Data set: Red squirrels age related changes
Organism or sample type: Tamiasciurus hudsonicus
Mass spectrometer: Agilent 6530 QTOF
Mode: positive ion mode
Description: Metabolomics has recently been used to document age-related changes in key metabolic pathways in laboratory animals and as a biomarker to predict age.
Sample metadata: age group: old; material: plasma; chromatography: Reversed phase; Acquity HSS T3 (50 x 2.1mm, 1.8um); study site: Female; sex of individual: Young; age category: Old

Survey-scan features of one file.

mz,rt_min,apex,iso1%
765.532,22.80,5.5e3,65
180.614,22.80,5.1e3,-
809.570,22.80,4.7e3,-
430.180,22.80,4.5e3,-
657.422,22.80,4.2e3,-
502.372,22.80,4.1e3,-
687.537,22.80,3.9e3,-
321.219,22.80,3.8e3,-
683.435,22.80,2.8e3,-
364.195,22.80,2.8e3,-
413.324,22.81,1.5e4,30
501.375,22.81,1.5e4,-
633.462,22.81,1.5e4,41
589.432,22.81,1.4e4,35
545.401,22.81,1.4e4,-
677.476,22.81,9.9e3,-
160.101,22.81,7.1e3,-
721.504,22.81,6.5e3,-
639.406,22.81,4.0e3,-
666.628,22.81,3.9e3,55
511.347,22.81,3.9e3,-
697.444,22.81,2.6e3,-
530.360,22.82,1.3e4,-
503.358,22.82,3.8e3,-
508.375,22.83,1.6e4,-
393.298,22.83,1.4e4,26
509.367,22.83,6.8e3,-
223.168,22.83,6.0e3,-
142.990,22.83,5.0e3,-
387.185,22.83,3.7e3,-
307.196,22.83,2.9e3,-
99.969,22.84,1.4e4,-
140.995,22.84,1.4e4,-
141.959,22.84,1.0e4,-
101.965,22.84,5.6e3,-
167.012,22.84,3.4e3,-
126.987,22.84,3.1e3,-
98.962,22.84,2.8e3,-
824.511,22.84,2.6e3,-
288.670,22.85,1.0e4,28
385.238,22.85,7.8e3,29
116.986,22.85,4.6e3,-
373.305,22.85,3.3e3,-
147.953,22.85,2.6e3,-
328.320,22.86,2.9e3,-
364.251,22.86,2.9e3,-
350.301,22.87,7.6e3,-
696.425,22.87,6.9e3,-
575.437,22.87,6.7e3,-
377.299,22.87,4.9e3,-
406.325,22.87,3.5e3,-
341.202,22.88,9.3e3,-
365.266,22.88,8.9e3,-
447.345,22.88,6.0e3,-
895.703,22.88,5.3e3,-
515.373,22.88,5.0e3,-
599.421,22.88,4.9e3,-
573.421,22.88,4.8e3,-
499.352,22.88,3.9e3,-
563.394,22.88,3.9e3,-
327.224,22.88,3.8e3,-
853.543,22.88,3.8e3,-
481.353,22.88,3.5e3,-
822.577,22.88,3.4e3,-
752.456,22.88,3.4e3,-
487.327,22.88,3.1e3,-
313.169,22.88,2.9e3,-
681.452,22.88,2.7e3,-
888.573,22.88,2.5e3,-
379.277,22.88,1.6e4,-
597.418,22.88,1.5e4,-
601.460,22.88,1.5e4,42
627.453,22.88,1.4e4,-
463.359,22.88,1.4e4,49
700.453,22.88,1.1e4,-
519.363,22.88,1.1e4,-
678.469,22.88,1.1e4,62
393.220,22.88,1.1e4,25
542.325,22.88,1.0e4,-
844.566,22.88,9.7e3,-
301.214,22.88,9.1e3,-
722.444,22.88,7.8e3,-
416.225,22.88,7.4e3,34
471.343,22.88,7.2e3,-
507.347,22.88,6.8e3,-
730.467,22.88,6.8e3,-
495.349,22.88,6.4e3,-
467.324,22.88,6.3e3,-
623.427,22.88,6.1e3,50
587.433,22.88,5.9e3,41
455.332,22.88,5.8e3,-
425.228,22.88,5.8e3,-
607.444,22.88,5.7e3,53
338.195,22.88,5.6e3,-
489.352,22.88,5.6e3,-
329.244,22.88,5.3e3,-
808.572,22.88,5.3e3,-
845.582,22.88,5.3e3,-
612.427,22.88,5.2e3,-
616.449,22.88,5.2e3,-
